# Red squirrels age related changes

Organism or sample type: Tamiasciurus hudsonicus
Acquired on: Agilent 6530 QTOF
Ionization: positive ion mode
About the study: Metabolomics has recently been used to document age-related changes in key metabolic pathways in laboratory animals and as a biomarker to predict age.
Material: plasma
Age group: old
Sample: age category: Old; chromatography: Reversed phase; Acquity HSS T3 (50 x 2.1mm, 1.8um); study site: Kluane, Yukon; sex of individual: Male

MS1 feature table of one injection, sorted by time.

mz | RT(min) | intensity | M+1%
921.748 | 22.97 | 4.0e3 | 74
635.449 | 22.97 | 3.9e3 | -
634.467 | 22.97 | 3.8e3 | -
267.268 | 22.97 | 3.7e3 | -
682.434 | 22.97 | 3.7e3 | -
856.568 | 22.97 | 3.6e3 | -
782.571 | 22.97 | 3.5e3 | -
702.546 | 22.97 | 3.4e3 | -
435.339 | 22.97 | 3.4e3 | -
934.767 | 22.97 | 3.3e3 | -
883.760 | 22.97 | 3.3e3 | 59
359.307 | 22.97 | 3.2e3 | -
669.456 | 22.97 | 3.2e3 | -
383.313 | 22.98 | 8.8e3 | -
625.446 | 22.98 | 8.5e3 | -
812.545 | 22.98 | 6.8e3 | -
432.196 | 22.98 | 6.3e3 | 41
643.424 | 22.98 | 5.2e3 | 57
399.279 | 22.98 | 3.7e3 | -
295.679 | 22.99 | 4.3e3 | -
465.360 | 22.99 | 4.0e3 | -
436.807 | 22.99 | 3.9e3 | 87
181.623 | 22.99 | 3.8e3 | -
641.446 | 22.99 | 3.6e3 | -
918.720 | 22.99 | 3.4e3 | -
349.273 | 23.00 | 7.9e3 | -
389.201 | 23.00 | 4.4e3 | -
371.225 | 23.00 | 3.7e3 | -
166.101 | 23.01 | 1.8e4 | 19
261.221 | 23.01 | 1.2e4 | -
826.527 | 23.01 | 3.4e3 | 85
804.514 | 23.02 | 5.5e3 | 73
542.350 | 23.02 | 5.2e3 | 55
557.374 | 23.02 | 4.4e3 | -
529.333 | 23.03 | 9.4e3 | 76
782.505 | 23.03 | 8.1e3 | 92
512.999 | 23.03 | 7.3e3 | -
758.009 | 23.03 | 6.3e3 | 46
544.005 | 23.03 | 6.1e3 | -
527.676 | 23.03 | 5.2e3 | 88
